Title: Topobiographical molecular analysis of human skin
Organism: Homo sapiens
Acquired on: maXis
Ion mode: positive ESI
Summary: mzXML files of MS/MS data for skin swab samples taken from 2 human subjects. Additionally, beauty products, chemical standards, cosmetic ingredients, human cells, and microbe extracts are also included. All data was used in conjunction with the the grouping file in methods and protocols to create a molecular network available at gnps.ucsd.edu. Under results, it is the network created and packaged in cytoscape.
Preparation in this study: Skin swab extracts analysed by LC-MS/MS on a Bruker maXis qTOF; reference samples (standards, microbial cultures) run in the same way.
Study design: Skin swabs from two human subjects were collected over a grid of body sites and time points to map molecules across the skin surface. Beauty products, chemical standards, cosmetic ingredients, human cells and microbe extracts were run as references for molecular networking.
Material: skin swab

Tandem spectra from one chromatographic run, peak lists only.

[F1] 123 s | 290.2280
97.063 (29), 111.076 (11), 116.019 (17), 123.043 (55), 139.038 (75), 144.010 (14), 144.102 (21), 145.048 (100), 147.042 (12), 151.044 (10), 162.021 (39), 165.053 (24), 166.072 (11), 169.054 (11), 186.090 (10), 190.087 (16), 204.119 (24), 213.113 (25), 215.115 (10), 238.999 (12), 258.081 (20), 276.091 (32)

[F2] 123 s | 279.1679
116.016 (8), 144.011 (14), 159.083 (8), 162.022 (100), 163.026 (8), 164.021 (6), 262.109 (40), 263.111 (6)

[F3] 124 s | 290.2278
123.045 (9), 125.084 (9), 139.040 (9), 144.097 (14), 145.049 (100), 146.052 (17), 156.073 (19), 162.018 (10), 189.036 (10), 204.119 (26), 206.039 (10), 207.074 (13), 208.093 (10), 213.113 (15), 246.189 (10), 253.831 (10), 257.158 (10), 258.085 (12), 271.163 (10), 275.105 (10), 276.090 (15), 282.120 (10)

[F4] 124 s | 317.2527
105.032 (41), 106.035 (13), 110.068 (7), 116.067 (11), 126.096 (10), 127.089 (12), 130.085 (11), 143.082 (6), 144.114 (8), 149.026 (6), 149.059 (100), 150.061 (29), 171.099 (18), 189.136 (10), 191.043 (7), 215.109 (12), 231.147 (15), 257.181 (11), 277.981 (7), 282.179 (19), 299.207 (13), 300.209 (10)

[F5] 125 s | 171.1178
101.090 (7), 107.085 (10), 108.021 (6), 109.028 (17), 110.033 (6), 111.006 (22), 112.014 (7), 125.060 (18), 126.030 (19), 127.111 (6), 130.042 (7), 139.039 (6), 140.033 (8), 140.931 (8), 141.054 (100), 142.057 (17), 148.023 (6), 151.040 (8), 152.106 (10), 156.135 (8), 168.063 (7), 169.049 (83)

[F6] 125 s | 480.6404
102.055 (44), 110.071 (61), 141.103 (56), 155.118 (83), 179.071 (42), 186.122 (41), 203.039 (42), 211.072 (41), 225.134 (46), 245.139 (42), 253.091 (100), 279.133 (73), 286.188 (44), 298.102 (69), 324.160 (42), 346.174 (46), 352.165 (85), 413.252 (44), 432.934 (47), 458.230 (69), 467.963 (44), 474.920 (73)

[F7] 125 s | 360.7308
105.034 (29), 111.082 (12), 129.104 (11), 159.092 (11), 163.074 (100), 164.080 (15), 175.102 (11), 250.094 (11), 252.130 (13), 253.092 (19), 258.160 (15), 286.158 (20), 287.156 (11), 343.150 (21), 344.164 (21), 345.106 (13), 345.163 (14), 351.688 (10), 352.163 (10), 356.194 (21), 358.839 (10), 359.161 (14)

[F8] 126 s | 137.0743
94.046 (36), 95.042 (41), 103.040 (39), 107.044 (34), 107.083 (33), 112.047 (36), 115.007 (31), 121.051 (46), 122.036 (100), 124.057 (41), 129.024 (43)

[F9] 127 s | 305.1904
94.041 (5), 122.036 (8), 137.060 (100), 138.063 (13), 273.110 (8)

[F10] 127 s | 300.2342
94.040 (11), 103.054 (6), 122.035 (24), 129.069 (7), 130.049 (20), 133.086 (36), 137.059 (100), 139.079 (6), 147.078 (8), 152.061 (8), 177.113 (20), 181.060 (8), 185.126 (7), 194.069 (6), 239.141 (9), 241.081 (12), 258.255 (9), 261.178 (6), 273.113 (7), 283.174 (60), 284.177 (10), 285.107 (8)

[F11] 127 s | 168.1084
99.041 (12), 103.052 (9), 111.007 (10), 112.046 (23), 117.088 (19), 123.045 (10), 125.098 (9), 127.996 (13), 131.105 (35), 132.108 (10), 133.020 (9), 141.050 (9), 141.101 (10), 142.097 (10), 143.039 (12), 143.997 (16), 146.997 (12), 149.033 (11), 149.116 (100), 150.072 (11), 150.118 (28), 152.108 (10)

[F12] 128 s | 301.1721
94.040 (6), 122.036 (18), 127.076 (6), 129.065 (11), 137.059 (100), 138.064 (5), 147.076 (17), 152.060 (5), 153.072 (5), 181.064 (4), 241.086 (4), 273.111 (13)

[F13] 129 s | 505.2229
129.065 (34), 137.058 (100), 147.084 (38), 155.000 (31), 155.032 (42), 191.035 (31), 192.100 (31), 195.104 (32), 197.131 (30), 201.123 (30), 235.987 (31), 237.213 (42), 241.081 (34), 265.126 (30), 293.098 (32), 293.152 (49), 293.953 (31), 333.200 (35), 337.098 (35), 338.106 (32), 358.181 (31), 466.224 (32)

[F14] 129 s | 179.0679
93.058 (6), 95.052 (5), 98.974 (7), 106.046 (7), 107.031 (6), 116.017 (45), 117.020 (6), 120.057 (6), 128.028 (6), 139.030 (5), 143.034 (6), 144.010 (48), 145.014 (9), 147.044 (10), 158.072 (5), 159.038 (5), 162.022 (100), 163.025 (10), 163.076 (6), 164.020 (5), 167.085 (6), 173.038 (6)

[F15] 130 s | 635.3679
97.100 (6), 116.015 (8), 144.011 (11), 162.020 (18), 179.048 (42), 293.154 (100), 294.156 (11)

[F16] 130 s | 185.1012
96.021 (4), 110.035 (5), 111.044 (8), 125.059 (24), 126.062 (6), 153.054 (100), 154.061 (49), 155.068 (5), 170.056 (12)

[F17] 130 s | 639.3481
110.068 (7), 144.015 (10), 162.020 (14), 164.020 (8), 176.085 (4), 179.049 (35), 179.116 (4), 185.083 (7), 220.148 (4), 291.093 (4), 293.154 (100), 294.159 (18), 295.152 (12), 297.153 (7), 299.144 (8), 324.156 (6), 325.157 (6), 337.101 (6), 365.134 (11), 417.881 (4), 441.865 (4), 468.140 (4)

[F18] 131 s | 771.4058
108.046 (9), 116.015 (11), 122.074 (8), 144.009 (7), 162.022 (13), 179.048 (43), 179.103 (7), 185.081 (11), 226.084 (9), 236.124 (8), 249.095 (8), 277.001 (8), 281.076 (8), 293.152 (100), 294.154 (12), 295.152 (21), 453.082 (8), 501.151 (12), 650.278 (8), 716.702 (8), 747.009 (8), 755.084 (8)

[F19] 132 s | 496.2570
102.059 (10), 105.031 (12), 125.059 (18), 147.047 (12), 153.056 (26), 154.063 (14), 170.059 (11), 185.081 (100), 186.087 (21), 209.077 (11), 229.044 (9), 251.092 (14), 281.106 (15), 299.116 (15), 311.108 (13), 338.106 (12), 347.134 (17), 356.103 (10), 377.095 (10), 383.153 (10), 494.155 (17), 494.244 (10)

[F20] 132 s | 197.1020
91.058 (5), 95.048 (7), 108.022 (26), 110.049 (6), 122.035 (5), 123.042 (5), 125.059 (29), 137.082 (6), 142.042 (5), 151.039 (100), 151.075 (11), 152.043 (8), 153.047 (6), 165.053 (6), 166.031 (6), 179.069 (50), 180.072 (18), 181.088 (12), 184.158 (9), 186.807 (5), 187.057 (5), 195.023 (5)

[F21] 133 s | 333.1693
105.033 (16), 106.039 (7), 118.064 (6), 122.035 (20), 123.041 (13), 137.059 (85), 138.063 (9), 149.060 (52), 150.062 (8), 167.070 (100), 168.069 (9), 184.051 (5), 185.059 (5), 188.069 (14), 189.070 (8), 205.097 (8), 271.098 (8), 303.124 (10), 304.125 (6), 315.119 (5), 316.129 (5), 331.231 (6)

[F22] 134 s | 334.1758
105.031 (15), 118.065 (7), 122.036 (19), 137.059 (91), 138.064 (6), 143.071 (8), 146.059 (10), 149.059 (89), 150.065 (13), 167.069 (100), 168.074 (14), 183.076 (8), 188.071 (50), 189.073 (8), 205.097 (45), 215.106 (10), 225.107 (8), 239.062 (7), 271.096 (19), 283.096 (9), 303.120 (7), 317.115 (7)

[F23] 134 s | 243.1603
86.095 (7), 108.091 (8), 112.088 (8), 129.066 (26), 132.102 (48), 133.108 (8), 141.051 (7), 142.059 (9), 149.118 (9), 169.132 (14), 171.043 (9), 175.063 (8), 175.105 (8), 187.044 (8), 189.143 (11), 197.129 (100), 198.130 (28), 202.086 (12), 208.851 (9), 225.116 (8), 241.105 (11), 241.144 (14)

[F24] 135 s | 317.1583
105.033 (12), 149.060 (48), 150.065 (11), 167.069 (15), 178.061 (11), 179.033 (11), 182.057 (16), 184.072 (9), 185.080 (20), 194.056 (81), 195.062 (14), 197.081 (75), 198.083 (16), 209.081 (100), 210.086 (16), 221.079 (16), 223.094 (11), 227.091 (51), 251.092 (24), 263.091 (60), 264.094 (10), 281.100 (41)

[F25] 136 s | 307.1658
111.081 (6), 116.016 (6), 129.091 (7), 144.012 (11), 162.021 (100), 163.022 (4), 165.088 (5), 179.048 (65), 180.050 (7), 185.076 (5), 186.095 (4), 204.105 (5), 214.088 (7), 290.111 (6)

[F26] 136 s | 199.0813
97.027 (10), 109.104 (8), 121.064 (13), 123.044 (39), 123.079 (8), 124.044 (12), 125.022 (15), 125.053 (7), 130.015 (9), 140.047 (100), 141.052 (17), 151.069 (7), 152.041 (7), 155.019 (7), 155.070 (26), 163.141 (8), 164.811 (7), 169.049 (7), 181.046 (8), 181.087 (10), 182.051 (12), 183.173 (7)

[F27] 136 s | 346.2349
105.039 (12), 132.102 (18), 133.085 (74), 134.085 (17), 153.069 (17), 163.071 (21), 164.078 (25), 177.112 (39), 181.066 (15), 185.081 (55), 186.081 (12), 187.107 (100), 211.078 (16), 215.101 (34), 221.133 (15), 225.094 (16), 253.085 (15), 283.171 (19), 293.111 (15), 311.122 (15), 327.201 (76), 328.204 (41)

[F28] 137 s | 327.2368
95.083 (8), 111.120 (7), 118.064 (8), 131.073 (8), 133.086 (100), 134.088 (16), 172.954 (8), 177.110 (58), 191.004 (9), 222.144 (7), 229.158 (11), 237.106 (7), 243.209 (8), 247.101 (7), 263.019 (9), 265.113 (7), 283.175 (25), 285.272 (22), 286.276 (10), 306.666 (9), 307.158 (7), 309.192 (8)

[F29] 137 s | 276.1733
91.055 (5), 97.065 (6), 102.051 (7), 111.079 (48), 130.050 (51), 130.088 (6), 131.052 (7), 146.047 (6), 146.068 (6), 147.073 (6), 148.060 (100), 149.061 (8), 174.091 (6), 185.161 (6), 197.125 (6), 212.127 (21), 214.122 (6), 232.136 (6), 247.076 (6), 258.135 (72), 259.138 (31), 266.062 (6)

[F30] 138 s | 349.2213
105.031 (49), 123.115 (75), 125.109 (43), 133.063 (49), 151.090 (43), 151.111 (45), 170.051 (43), 185.058 (49), 188.070 (45), 193.090 (45), 193.138 (100), 206.085 (45), 215.156 (45), 251.108 (49), 257.101 (45), 288.099 (51), 289.122 (43), 306.693 (43), 314.204 (49), 317.887 (49), 318.207 (53), 334.734 (59)

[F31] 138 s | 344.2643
105.032 (39), 106.036 (8), 133.086 (8), 137.056 (4), 150.057 (4), 163.075 (100), 164.080 (15), 188.100 (5), 190.063 (5), 205.115 (5), 221.050 (5), 228.173 (4), 246.014 (5), 277.120 (4), 299.129 (5), 327.201 (28), 328.153 (4), 328.211 (7), 331.663 (4)

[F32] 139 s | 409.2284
109.065 (44), 116.072 (50), 118.083 (48), 129.135 (44), 137.063 (50), 147.116 (54), 152.041 (48), 166.141 (50), 180.981 (44), 195.026 (52), 199.047 (46), 209.089 (50), 222.090 (52), 233.165 (68), 239.124 (46), 247.110 (48), 249.111 (44), 261.156 (100), 265.122 (46), 284.989 (46), 393.189 (48), 394.732 (46)

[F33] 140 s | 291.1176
91.055 (10), 101.092 (10), 115.053 (16), 123.045 (87), 124.047 (11), 129.123 (11), 138.061 (11), 139.038 (100), 140.043 (21), 147.044 (33), 149.058 (12), 163.042 (14), 165.054 (13), 167.067 (11), 176.048 (11), 184.153 (21), 195.815 (13), 207.067 (16), 222.082 (13), 231.140 (11), 245.090 (11), 253.160 (10)

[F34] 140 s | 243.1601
95.048 (11), 99.044 (15), 100.112 (8), 129.062 (15), 132.101 (72), 133.105 (14), 140.120 (7), 151.110 (10), 153.089 (16), 163.004 (9), 165.086 (7), 167.100 (7), 169.118 (12), 193.120 (7), 197.128 (100), 198.131 (14), 199.129 (11), 207.141 (8), 211.132 (14), 214.122 (7), 225.136 (7), 241.141 (49)

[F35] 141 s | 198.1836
98.094 (9), 100.111 (15), 101.095 (15), 125.107 (50), 140.116 (6), 142.133 (42), 143.140 (5), 157.999 (4), 159.160 (15), 163.144 (6), 167.130 (22), 168.133 (6), 176.140 (6), 181.127 (4), 183.139 (5), 184.156 (100), 185.159 (5), 186.812 (7), 192.822 (20)

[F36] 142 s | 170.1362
97.053 (7), 108.087 (4), 110.099 (6), 111.078 (5), 124.111 (12), 134.098 (6), 151.047 (5), 151.084 (4), 152.107 (100), 153.109 (13), 157.048 (4)

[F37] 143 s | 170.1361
94.062 (5), 95.083 (5), 96.043 (5), 101.026 (5), 105.072 (6), 107.087 (8), 108.080 (8), 109.064 (5), 109.090 (5), 123.081 (10), 124.083 (5), 124.109 (8), 125.058 (7), 125.096 (6), 134.123 (5), 136.085 (6), 140.035 (7), 141.058 (5), 149.038 (5), 151.082 (9), 152.106 (100), 153.113 (15)

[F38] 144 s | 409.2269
106.028 (40), 121.101 (27), 124.039 (100), 127.038 (28), 149.089 (54), 159.117 (47), 187.106 (47), 209.075 (54), 223.101 (45), 230.051 (30), 250.070 (51), 251.076 (39), 256.098 (27), 268.082 (96), 283.099 (29), 297.197 (31), 310.119 (29), 334.097 (29), 367.295 (29), 400.226 (35), 406.811 (30), 407.196 (57)

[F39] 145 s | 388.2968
133.085 (29), 177.112 (20), 207.137 (4), 221.139 (8), 265.164 (5), 327.203 (6), 371.227 (100), 372.231 (20)

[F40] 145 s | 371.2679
97.102 (9), 131.001 (8), 131.075 (11), 132.082 (7), 132.993 (7), 133.085 (100), 134.092 (8), 135.092 (14), 177.112 (50), 200.089 (8), 207.099 (8), 212.067 (8), 221.137 (19), 239.145 (12), 241.073 (9), 263.071 (8), 279.103 (8), 283.174 (11), 295.048 (9), 327.198 (23), 328.202 (10), 369.135 (11)

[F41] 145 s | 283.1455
109.102 (35), 117.003 (27), 135.120 (27), 139.119 (37), 145.057 (32), 164.962 (32), 165.056 (30), 168.063 (27), 178.075 (34), 190.057 (32), 193.085 (27), 207.108 (34), 207.134 (32), 208.004 (27), 209.084 (30), 209.118 (27), 211.055 (30), 211.092 (43), 239.057 (31), 241.044 (27), 265.143 (55), 281.133 (100)

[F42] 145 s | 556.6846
129.100 (99), 134.045 (31), 149.061 (56), 156.078 (31), 159.058 (30), 175.097 (32), 181.050 (33), 187.128 (32), 216.110 (33), 247.194 (31), 253.093 (84), 268.165 (33), 271.099 (30), 283.125 (46), 298.140 (49), 347.148 (100), 347.678 (30), 365.135 (30), 369.191 (69), 480.220 (44), 505.279 (32), 514.930 (33)

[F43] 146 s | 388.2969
89.059 (5), 126.056 (10), 129.102 (7), 133.084 (22), 135.101 (5), 177.110 (21), 186.123 (6), 221.142 (12), 222.144 (9), 239.146 (11), 243.138 (5), 259.891 (5), 260.105 (8), 265.162 (6), 283.177 (12), 291.039 (6), 309.188 (12), 327.201 (11), 371.228 (100), 372.229 (20), 373.230 (7), 374.170 (6)

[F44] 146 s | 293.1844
91.057 (8), 97.100 (8), 110.068 (8), 116.019 (35), 120.079 (9), 128.066 (8), 129.121 (11), 133.100 (9), 144.012 (17), 155.086 (10), 159.163 (8), 162.021 (100), 163.024 (9), 164.020 (9), 184.156 (9), 197.066 (8), 201.117 (9), 205.053 (9), 205.095 (8), 206.119 (8), 226.177 (8), 276.129 (16)

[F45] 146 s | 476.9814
85.034 (24), 129.102 (37), 139.118 (24), 143.089 (22), 143.118 (56), 171.114 (100), 186.124 (33), 210.130 (22), 215.139 (27), 242.142 (30), 245.080 (42), 276.177 (22), 283.138 (27), 299.224 (26), 301.151 (30), 337.102 (24), 389.213 (25), 413.218 (23), 414.228 (24), 418.875 (64), 432.153 (25), 475.211 (23)

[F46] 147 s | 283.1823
109.064 (57), 135.116 (47), 142.135 (48), 151.081 (43), 159.972 (43), 163.072 (45), 167.074 (45), 178.077 (43), 184.152 (45), 187.169 (59), 189.088 (55), 189.835 (62), 190.019 (43), 197.011 (59), 199.106 (55), 208.110 (43), 223.096 (52), 231.133 (43), 265.139 (100), 266.146 (90), 266.821 (45), 281.137 (67)

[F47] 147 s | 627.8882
110.070 (19), 129.104 (22), 187.111 (18), 203.069 (25), 221.076 (20), 221.101 (21), 253.091 (32), 266.150 (22), 283.108 (18), 283.151 (100), 283.200 (16), 284.151 (19), 313.164 (27), 323.153 (18), 359.156 (19), 366.138 (17), 383.199 (20), 455.202 (29), 463.065 (16), 480.218 (26), 595.295 (18), 596.224 (15)

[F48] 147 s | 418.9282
106.050 (64), 137.023 (36), 221.076 (54), 237.136 (21), 249.117 (18), 253.096 (20), 259.084 (18), 268.073 (18), 290.073 (19), 290.171 (19), 328.112 (21), 333.174 (18), 336.120 (18), 383.865 (27), 384.200 (32), 401.156 (20), 406.278 (20), 412.878 (100), 413.214 (59), 416.202 (29), 417.124 (23), 417.230 (20)

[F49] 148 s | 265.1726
91.054 (28), 103.057 (27), 105.068 (24), 107.083 (26), 111.042 (63), 119.086 (25), 128.061 (52), 129.066 (29), 155.107 (38), 172.089 (22), 173.134 (28), 175.076 (34), 187.113 (52), 189.087 (40), 193.084 (100), 197.068 (23), 199.113 (30), 207.100 (22), 211.111 (43), 217.122 (43), 247.129 (45), 249.117 (44)

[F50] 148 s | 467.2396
103.052 (61), 121.029 (75), 129.067 (69), 131.053 (92), 147.115 (72), 151.038 (67), 156.078 (61), 211.063 (67), 213.128 (64), 225.117 (61), 228.137 (75), 232.090 (78), 245.099 (94), 281.139 (64), 306.290 (64), 320.120 (78), 341.077 (78), 394.866 (69), 423.138 (100), 431.748 (64), 451.098 (67), 464.670 (67)

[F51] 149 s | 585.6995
110.070 (100), 129.100 (62), 185.053 (48), 186.125 (59), 187.107 (45), 189.089 (52), 244.128 (49), 323.148 (56), 337.102 (86), 352.155 (58), 365.132 (60), 371.202 (51), 385.252 (59), 414.187 (53), 415.135 (59), 422.184 (60), 456.286 (52), 504.272 (51), 550.331 (51), 571.285 (62), 579.617 (66), 580.299 (58)

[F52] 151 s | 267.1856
97.029 (43), 105.029 (43), 121.061 (41), 122.065 (41), 135.951 (39), 139.112 (45), 145.051 (46), 145.070 (39), 149.099 (39), 169.075 (39), 184.153 (41), 193.060 (54), 194.973 (48), 201.061 (39), 211.116 (46), 211.934 (43), 222.861 (41), 231.086 (57), 242.225 (43), 263.077 (45), 265.097 (62), 265.145 (100)

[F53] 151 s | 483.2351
156.081 (57), 187.046 (59), 187.076 (61), 193.062 (64), 195.118 (55), 200.137 (59), 208.116 (66), 250.085 (100), 270.893 (57), 273.051 (59), 329.065 (55), 331.095 (52), 337.104 (93), 338.108 (68), 355.113 (59), 367.103 (52), 414.162 (100), 452.181 (57), 478.225 (68), 480.170 (59), 480.737 (52), 481.261 (70)

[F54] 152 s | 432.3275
133.086 (33), 177.113 (21), 221.139 (12), 327.198 (5), 371.229 (7), 415.253 (100), 416.259 (24), 417.260 (5)

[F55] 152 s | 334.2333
105.032 (13), 128.102 (8), 147.075 (9), 149.059 (100), 150.063 (14), 157.058 (8), 160.133 (94), 173.127 (22), 175.071 (12), 182.093 (8), 183.115 (9), 227.129 (8), 229.153 (12), 245.176 (9), 247.165 (32), 248.167 (10), 250.094 (8), 270.144 (12), 293.721 (9), 299.088 (8), 313.070 (9), 316.188 (20)

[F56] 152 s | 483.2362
94.037 (25), 113.039 (21), 122.034 (32), 137.059 (90), 177.060 (30), 193.077 (22), 236.091 (29), 237.088 (28), 239.071 (29), 265.084 (25), 267.103 (21), 283.089 (27), 286.113 (31), 297.110 (53), 298.107 (48), 315.121 (100), 316.126 (28), 317.127 (22), 416.221 (23), 424.225 (23), 451.173 (24), 480.254 (23)

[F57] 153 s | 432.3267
133.085 (34), 148.059 (8), 162.031 (4), 177.115 (10), 195.128 (4), 221.139 (20), 229.108 (7), 265.164 (9), 283.169 (9), 289.187 (5), 319.929 (5), 327.199 (7), 353.222 (5), 371.223 (9), 412.134 (5), 415.253 (100), 416.255 (19), 417.249 (7), 422.887 (4), 426.838 (4), 429.213 (7), 430.215 (8)

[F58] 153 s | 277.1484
91.055 (7), 103.055 (14), 105.035 (11), 120.080 (100), 129.101 (7), 132.050 (7), 132.105 (8), 148.066 (7), 149.029 (7), 166.084 (61), 167.088 (7), 169.059 (7), 184.156 (18), 185.069 (9), 186.084 (8), 203.062 (7), 205.132 (8), 207.060 (11), 231.112 (29), 232.116 (20), 234.144 (12), 251.061 (9)

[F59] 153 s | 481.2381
137.059 (100), 155.071 (9), 165.107 (10), 166.092 (9), 194.067 (9), 209.092 (15), 222.069 (13), 224.100 (8), 239.071 (13), 241.050 (14), 251.123 (11), 259.113 (10), 265.086 (11), 282.093 (12), 285.109 (10), 297.116 (28), 315.122 (63), 316.129 (19), 327.122 (11), 342.103 (9), 421.163 (10), 478.869 (8)

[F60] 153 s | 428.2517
97.023 (19), 98.982 (19), 104.106 (25), 110.069 (19), 125.003 (27), 149.058 (32), 151.036 (26), 165.969 (21), 182.082 (22), 184.075 (100), 191.089 (19), 203.062 (19), 219.148 (19), 223.090 (31), 225.111 (35), 226.101 (31), 239.026 (22), 243.129 (19), 309.094 (21), 327.088 (19), 410.195 (40), 415.246 (40)

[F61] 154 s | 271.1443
101.028 (50), 110.141 (40), 123.112 (72), 125.107 (38), 127.060 (38), 128.061 (40), 129.071 (38), 143.092 (100), 152.062 (58), 162.099 (45), 165.107 (38), 181.061 (40), 191.810 (50), 193.072 (67), 194.890 (48), 196.057 (38), 202.111 (42), 209.133 (45), 210.071 (47), 247.023 (42), 251.124 (40), 269.168 (43)

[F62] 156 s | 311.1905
93.073 (19), 125.060 (19), 140.148 (22), 145.053 (19), 146.104 (19), 152.034 (19), 156.081 (19), 169.063 (32), 184.129 (22), 186.063 (22), 202.074 (22), 224.163 (19), 253.081 (19), 269.061 (25), 287.040 (21), 287.094 (22), 293.137 (27), 294.122 (34), 295.137 (23), 296.091 (22), 309.129 (100), 309.163 (31)

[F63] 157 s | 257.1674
111.079 (53), 125.114 (30), 128.107 (35), 129.067 (26), 129.119 (29), 130.050 (100), 135.115 (29), 147.045 (29), 147.074 (63), 147.115 (25), 163.074 (39), 167.039 (26), 180.107 (38), 184.156 (33), 198.162 (32), 202.166 (44), 205.080 (25), 209.154 (54), 221.157 (25), 226.181 (37), 240.125 (33), 255.201 (27)
